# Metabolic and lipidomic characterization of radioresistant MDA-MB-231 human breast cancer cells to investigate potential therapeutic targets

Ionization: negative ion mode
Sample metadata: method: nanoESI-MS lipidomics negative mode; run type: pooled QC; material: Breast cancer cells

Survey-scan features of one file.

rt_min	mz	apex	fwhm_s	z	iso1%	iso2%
1.41	818.4	6.1e3	7	-	-	-
1.41	595.7	5.5e3	2	-	-	-
1.41	576.0	5.4e3	12	-	-	-
1.41	538.8	5.2e3	4	-	-	-
1.41	640.1	3.9e3	9	-	-	-
1.41	592.8	2.9e3	4	-	-	-
1.41	582.8	7.4e3	2	-	-	-
1.41	534.3	4.9e3	5	-	-	-
1.41	550.1	4.6e3	4	-	-	-
1.41	806.5	3.9e3	1	-	-	-
1.41	1068.2	3.7e3	6	-	-	-
1.41	832.5	3.2e3	7	-	-	-
1.41	617.7	3.1e3	3	-	-	-
1.41	540.1	4.5e3	4	-	-	-
1.41	1068.0	4.0e3	9	-	-	-
1.41	579.1	3.8e3	6	-	-	-
1.41	540.5	3.7e3	1	-	-	-
1.41	592.5	3.3e3	2	-	-	-
1.41	785.4	7.1e3	2	-	-	-
1.41	819.5	4.4e3	9	-	-	-
1.41	579.4	3.9e3	3	-	-	-
1.41	857.6	3.7e3	1	-	-	-
1.41	613.7	3.3e3	2	-	-	-
1.41	816.4	3.3e3	8	-	-	-
1.41	845.5	2.9e3	4	-	-	-
1.42	758.7	5.1e3	14	-	-	-
1.42	1085.8	3.8e3	3	-	-	-
1.42	560.8	6.5e3	2	-	-	-
1.42	790.4	5.7e3	8	-	-	-
1.42	833.4	3.6e3	14	-	-	-
1.42	776.6	3.4e3	10	-	-	-
1.42	510.3	2.8e3	2	-	-	-
1.42	580.2	5.0e3	9	-	-	-
1.42	626.3	3.0e3	9	-	-	-
1.42	575.6	2.8e3	2	-	-	-
1.42	534.5	6.5e3	3	-	-	-
1.42	836.5	4.2e3	4	1	46	-
1.42	630.9	4.2e3	4	-	-	-
1.42	597.4	4.1e3	7	-	-	-
1.42	816.3	3.3e3	2	1	52	-
1.42	484.1	3.1e3	7	-	-	-
1.42	862.7	2.8e3	5	-	-	-
1.42	1070.7	2.8e3	3	-	-	-
1.42	616.3	5.4e3	1	-	-	-
1.42	863.8	4.4e3	2	-	-	-
1.42	533.1	3.4e3	3	-	-	-
1.42	872.5	3.0e3	2	1	45	-
1.42	622.2	2.8e3	4	-	-	-
1.43	616.1	7.2e3	6	-	-	-
1.43	612.2	6.3e3	15	-	-	-
1.43	580.1	5.4e3	6	-	-	-
1.43	887.7	5.0e3	1	-	-	-
1.43	549.1	3.6e3	7	-	-	-
1.43	623.3	3.1e3	7	-	-	-
1.43	1014.8	3.0e3	7	-	-	-
1.43	601.1	2.8e3	12	-	-	-
1.43	578.4	5.2e3	1	-	-	-
1.43	567.5	4.7e3	3	-	-	-
1.43	831.5	4.2e3	3	-	-	-
1.43	721.5	3.5e3	8	-	-	-
1.43	1042.5	3.3e3	12	-	-	-
1.43	821.5	3.1e3	4	-	-	-
1.43	539.0	6.7e3	7	-	-	-
1.43	1038.4	4.0e3	5	-	-	-
1.43	806.4	3.5e3	2	-	-	-
1.43	1065.9	3.5e3	3	-	-	-
1.43	606.0	3.4e3	5	-	-	-
1.43	641.2	3.1e3	6	-	-	-
1.43	508.4	2.9e3	6	-	-	-
1.43	901.5	2.8e3	2	-	-	-
1.43	593.7	6.5e3	1	-	-	-
1.43	693.5	3.9e3	5	-	-	-
1.43	556.5	3.2e3	3	-	-	-
1.43	835.1	2.9e3	2	-	-	-
1.43	785.3	7.4e3	2	-	-	-
1.43	718.6	6.6e3	5	-	-	-
1.43	835.6	5.7e3	5	-	-	-
1.43	607.5	4.5e3	4	-	-	-
1.43	722.6	4.4e3	4	-	-	-
1.43	615.5	4.2e3	2	-	-	-
1.43	762.5	3.8e3	6	-	-	-
1.43	597.6	3.6e3	4	-	-	-
1.43	624.0	3.0e3	6	-	-	-
1.44	613.0	5.9e3	8	-	-	-
1.44	590.1	5.6e3	4	-	-	-
1.44	747.8	5.4e3	1	-	-	-
1.44	1064.5	3.4e3	4	-	-	-
1.44	550.6	3.2e3	2	-	-	-
1.44	1063.1	3.1e3	10	-	-	-
1.44	1088.4	3.1e3	5	-	-	-
1.44	716.6	3.0e3	3	-	-	-
1.44	777.5	2.8e3	9	1	63	-
1.44	587.5	6.8e3	3	-	-	-
1.44	750.6	3.8e3	2	-	-	-
1.44	864.6	3.8e3	4	1	55	-
1.44	833.4	2.9e3	1	-	-	-
1.44	859.4	2.8e3	3	-	-	-
1.44	864.6	3.8e3	4	-	-	-
1.44	745.6	3.6e3	4	-	-	-
1.44	533.2	3.5e3	7	-	-	-
1.44	509.1	5.8e3	6	-	-	-
1.44	578.4	4.5e3	1	-	-	-
1.44	784.8	4.2e3	2	-	-	-
1.44	593.3	4.1e3	3	-	-	-
1.44	591.2	4.0e3	12	-	-	-
1.44	598.0	3.4e3	3	-	-	-
1.44	766.4	2.9e3	3	-	-	-
1.44	804.5	2.8e3	11	-	-	-
1.44	557.0	5.7e3	9	-	-	-
1.44	592.2	5.3e3	5	-	-	-
1.44	599.9	3.8e3	5	-	-	-
1.44	1062.1	3.2e3	3	-	-	-
1.44	883.6	3.1e3	5	1	67	-
1.44	569.2	3.0e3	7	-	-	-
1.45	863.6	5.9e3	5	-	-	-
1.45	836.4	4.4e3	10	1	70	-
1.45	551.2	3.9e3	9	-	-	-
1.45	588.6	3.7e3	4	-	-	-
1.45	784.2	5.3e3	14	-	-	-
1.45	615.5	4.6e3	3	-	-	-
1.45	719.6	4.3e3	6	1	64	-
1.45	1066.2	4.2e3	11	-	-	-
1.45	774.5	3.6e3	5	-	-	-
1.45	1038.6	3.4e3	6	-	-	-
1.45	618.3	3.4e3	7	-	-	-
1.45	808.0	6.5e3	1	-	-	-
1.45	595.7	4.9e3	2	-	-	-
1.45	577.3	3.8e3	6	-	-	-
1.45	549.0	3.1e3	6	-	-	-
1.45	844.4	3.0e3	7	1	80	-
1.45	889.5	2.9e3	7	-	-	-
1.45	577.7	5.4e3	2	-	-	-
1.45	606.6	4.7e3	5	-	-	-
1.45	557.2	3.9e3	1	-	-	-
1.45	1042.7	2.9e3	4	-	-	-
1.46	611.1	7.1e3	9	-	-	-
1.46	552.2	5.3e3	6	-	-	-
1.46	722.5	3.4e3	4	-	-	-
1.46	808.8	5.4e3	10	-	-	-
1.46	588.3	4.9e3	9	-	-	-
1.46	806.7	4.7e3	3	-	-	-
1.46	764.5	3.5e3	3	1	66	-
1.46	614.4	3.5e3	1	-	-	-
1.46	568.3	6.7e3	2	-	-	-
1.46	582.1	5.3e3	4	-	-	-
1.46	1040.8	4.2e3	8	-	-	-
1.46	588.8	4.0e3	1	-	-	-
1.46	615.2	4.0e3	10	-	-	-
1.46	1064.0	3.5e3	4	1	83	-
1.46	1060.4	3.4e3	8	-	-	-
1.46	1070.2	3.0e3	1	-	-	-
1.46	556.8	5.6e3	7	1	54	-
1.46	749.6	3.6e3	6	-	-	-
1.46	777.5	2.9e3	3	-	-	-
1.47	592.1	6.3e3	6	-	-	-
1.47	818.6	5.0e3	1	-	-	-
1.47	835.7	4.9e3	2	-	-	-
1.47	1012.7	3.0e3	7	1	87	-
1.47	598.8	2.8e3	3	-	-	-
1.47	509.7	2.8e3	4	-	-	-
1.47	608.6	7.2e3	2	-	-	-
1.47	609.7	5.7e3	3	-	-	-
1.47	639.9	4.1e3	13	1	57	-
1.47	809.9	3.8e3	4	-	-	-
1.47	589.5	3.6e3	4	-	-	-
1.47	833.5	3.4e3	9	-	-	-
1.47	1062.8	3.1e3	5	-	-	-
1.47	1090.5	3.0e3	7	-	-	-
1.47	832.2	2.9e3	9	-	-	-
1.47	635.3	2.8e3	1	-	-	-
1.47	761.2	7.2e3	8	1	55	-
1.47	596.5	6.6e3	2	-	-	-
1.47	846.4	3.0e3	2	-	-	-
1.47	627.9	2.9e3	2	-	-	-
1.47	774.6	4.9e3	3	-	-	-
1.47	630.6	4.5e3	2	-	-	-
1.47	618.0	3.9e3	4	-	-	-
1.47	575.4	3.6e3	5	-	-	-
1.47	834.8	3.6e3	2	-	-	-
1.47	722.5	3.3e3	6	-	-	-
1.47	624.4	2.9e3	7	-	-	-
1.47	582.9	7.4e3	7	-	-	-
1.47	538.1	6.9e3	16	-	-	-
1.47	886.3	5.4e3	2	-	-	-
1.47	758.1	5.4e3	4	-	-	-
1.47	617.1	3.7e3	15	-	-	-
1.47	533.1	3.6e3	4	-	-	-
1.47	512.1	3.0e3	15	-	-	-
1.47	626.1	2.9e3	7	-	-	-
1.48	861.7	5.0e3	5	-	-	-
1.48	1064.7	3.7e3	15	-	-	-
1.48	747.2	3.4e3	1	-	-	-
1.48	883.6	3.3e3	5	-	-	-
1.48	1012.9	3.1e3	4	-	-	-
1.48	639.9	3.9e3	4	-	-	-
1.48	624.1	3.6e3	3	1	52	-
1.48	750.6	3.3e3	4	1	64	-
1.48	606.2	4.0e3	3	-	-	-
1.48	791.3	3.9e3	1	-	-	-
1.48	839.5	3.0e3	1	-	-	-
